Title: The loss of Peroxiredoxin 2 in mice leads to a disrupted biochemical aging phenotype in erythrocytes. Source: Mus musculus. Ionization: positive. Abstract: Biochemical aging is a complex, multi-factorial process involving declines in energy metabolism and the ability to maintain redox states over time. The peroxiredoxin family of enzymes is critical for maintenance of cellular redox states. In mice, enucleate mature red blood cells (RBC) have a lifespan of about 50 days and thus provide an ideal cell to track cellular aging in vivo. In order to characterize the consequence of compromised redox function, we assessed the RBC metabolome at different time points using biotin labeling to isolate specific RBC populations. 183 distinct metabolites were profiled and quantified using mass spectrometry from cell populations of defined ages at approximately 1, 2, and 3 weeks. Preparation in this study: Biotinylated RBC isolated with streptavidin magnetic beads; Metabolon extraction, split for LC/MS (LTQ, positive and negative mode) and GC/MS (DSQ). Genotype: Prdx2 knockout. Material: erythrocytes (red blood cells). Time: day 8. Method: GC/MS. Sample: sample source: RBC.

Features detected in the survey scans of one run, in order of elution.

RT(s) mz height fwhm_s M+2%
713 74.1 8.0e4 2 -
713 221.1 7.2e4 2 -
714 206.3 8.1e4 3 -
715 57.2 6.4e4 1 -
715 93.1 6.3e4 2 -
716 146.4 7.8e4 4 -
716 297.1 1.8e5 1 -
716 133.1 9.8e4 1 -
716 298.2 7.8e4 1 -
716 225.2 7.3e4 1 -
716 72.4 7.1e4 2 -
716 206.7 1.6e5 2 -
716 197.2 6.0e4 1 -
717 96.0 7.6e4 2 -
718 205.7 6.0e4 4 -
719 75.0 1.2e5 2 -
719 193.2 7.8e4 2 -
719 132.9 7.3e4 2 -
721 299.2 1.4e5 1 -
721 315.2 8.6e4 1 -
721 217.2 8.3e4 2 -
721 148.0 7.3e4 2 -
721 211.1 9.4e4 1 -
721 129.0 8.0e4 1 -
721 342.2 7.7e4 1 -
721 226.9 6.9e4 2 -
721 243.1 6.5e4 1 -
721 300.2 6.1e4 2 -
722 148.2 9.6e4 7 -
722 191.1 9.4e4 2 -
723 77.0 1.1e5 1 -
723 72.1 1.3e5 2 -
723 96.1 7.8e4 3 -
723 81.1 6.7e4 5 -
724 69.1 6.9e4 4 -
724 131.1 1.0e5 2 -
724 56.1 6.1e4 2 -
724 129.0 2.4e5 1 -
724 55.1 1.5e5 2 -
724 339.3 1.4e5 1 -
724 67.1 1.2e5 2 -
724 84.2 8.2e4 1 -
724 146.2 7.8e4 2 -
724 82.9 7.4e4 2 -
724 93.1 6.3e4 6 -
724 97.1 6.0e4 1 -
724 57.2 5.9e4 2 -
724 74.1 8.5e4 7 -
724 145.1 7.9e4 2 -
724 95.1 7.2e4 1 -
724 299.1 6.3e4 4 -
725 206.5 1.2e5 3 -
725 91.0 6.1e4 1 -
727 209.0 7.9e4 1 -
729 282.0 6.1e4 2 -
729 57.2 1.2e5 1 -
729 56.2 8.3e4 2 -
729 201.3 7.8e4 1 -
729 93.3 6.1e4 2 -
729 68.1 6.0e4 2 -
730 55.1 2.4e5 1 -
730 74.0 1.7e5 1 -
730 72.2 1.4e5 2 -
730 116.3 1.4e5 2 -
730 131.1 1.3e5 2 -
730 133.1 1.2e5 1 -
730 132.3 1.1e5 1 -
730 128.6 8.3e4 2 -
730 68.8 8.0e4 2 -
730 97.2 6.6e4 2 -
730 143.1 6.0e4 2 -
730 82.8 5.9e4 3 -
730 96.7 7.6e4 3 -
730 205.1 6.8e4 2 -
730 206.7 1.5e5 2 -
731 72.6 1.8e5 1 -
731 206.2 9.7e4 1 -
731 75.3 6.9e4 2 -
732 95.8 9.3e4 2 -
733 77.1 7.9e4 5 -
733 96.2 6.3e4 1 -
734 193.1 6.8e4 3 -
734 206.4 8.9e4 1 -
734 208.1 1.6e5 4 -
734 72.5 1.2e5 1 -
735 145.3 6.0e4 2 -
736 221.2 7.1e4 5 -
736 148.2 9.3e4 5 -
736 72.6 1.3e5 1 -
736 206.0 8.8e4 1 -
737 206.6 1.8e5 1 -
737 93.0 6.4e4 6 -
738 191.1 7.3e4 6 -
738 206.0 7.6e4 3 -
739 282.3 7.8e4 1 -
740 72.1 6.3e4 5 -
740 146.7 1.6e5 3 -
741 192.9 6.2e4 1 -
741 209.1 1.0e5 3 -
742 190.9 7.9e4 2 -
742 57.2 6.6e4 2 -
743 299.2 8.2e4 1 -
744 341.1 7.0e4 1 -
744 72.3 8.2e4 2 -
745 105.1 2.5e5 1 -
745 78.1 1.4e5 1 -
745 119.0 1.1e5 1 -
745 134.2 9.4e4 2 -
745 301.5 8.5e4 2 -
745 67.1 8.0e4 2 -
745 118.2 7.2e4 1 -
745 114.9 7.0e4 2 -
745 76.8 6.1e4 2 -
745 133.2 2.5e5 1 -
745 69.1 1.5e5 1 -
745 65.1 1.4e5 2 -
745 117.2 1.3e5 1 -
745 56.2 1.1e5 1 -
745 148.1 1.0e5 2 -
745 106.1 9.5e4 1 -
745 85.0 8.2e4 1 -
745 70.1 7.6e4 1 -
745 79.0 7.4e4 1 -
745 282.1 6.7e4 4 -
745 119.7 6.4e4 1 -
745 115.2 6.0e4 3 -
745 96.1 7.0e4 3 -
745 205.7 6.1e4 2 -
746 281.1 1.4e5 3 -
746 206.1 8.5e4 2 -
748 74.1 1.1e5 1 -
749 341.1 7.8e4 3 -
749 55.1 7.3e4 2 -
749 146.4 9.7e4 2 -
750 221.2 7.5e4 3 -
750 192.2 6.2e4 1 -
750 69.1 6.0e4 2 -
751 133.1 6.5e4 2 -
751 205.4 6.9e4 2 -
751 149.2 7.6e4 2 -
752 146.7 9.0e4 1 -
753 72.5 1.7e5 1 -
753 341.1 1.0e5 2 -
754 282.2 7.3e4 2 -
755 83.2 8.3e4 1 -
755 97.1 7.8e4 2 -
755 311.4 6.7e4 1 -
755 265.4 6.2e4 1 -
755 71.1 6.2e4 1 -
755 56.1 1.1e5 1 -
755 69.0 1.1e5 2 -
755 57.1 1.0e5 1 -
755 280.9 1.6e5 2 -
756 131.0 6.8e4 1 -
756 78.5 6.8e4 2 -
756 81.2 6.1e4 3 -
756 79.2 1.9e5 1 -
756 93.1 1.6e5 1 -
756 80.1 1.6e5 1 -
756 91.2 1.5e5 1 -
756 77.0 1.1e5 1 -
756 72.3 9.6e4 2 -
756 106.2 8.3e4 1 -
756 129.1 8.2e4 1 -
756 77.9 8.0e4 1 -
756 105.1 7.0e4 1 -
756 95.2 6.9e4 3 -
756 66.0 6.0e4 1 -
756 55.1 1.8e5 1 -
756 67.1 1.7e5 1 -
756 117.1 9.6e4 2 -
756 74.2 9.5e4 4 -
756 148.1 8.7e4 2 -
756 119.1 7.8e4 1 -
756 146.7 1.9e5 1 -
756 90.9 7.5e4 3 -
756 93.6 6.3e4 2 -
757 133.0 7.9e4 5 -
757 75.5 6.5e4 1 -
757 341.1 6.7e4 5 -
758 96.1 8.4e4 4 -
758 258.2 8.0e4 1 -
758 221.1 6.5e4 1 -
759 128.9 6.6e4 2 -
760 146.6 8.7e4 2 -
760 55.2 8.2e4 1 -
760 129.1 9.9e4 1 -
760 133.2 6.0e4 1 -
761 96.2 7.0e4 2 -
762 221.1 8.6e4 2 -
762 282.1 7.9e4 2 -
762 267.2 8.4e4 1 -
762 132.9 8.0e4 1 -
762 341.4 6.6e4 1 -
763 191.1 1.4e5 5 -
763 299.3 1.2e5 3 -
763 318.2 1.3e5 1 -
763 208.9 1.0e5 3 -
764 96.2 6.2e4 1 -
764 96.0 6.9e4 6 -
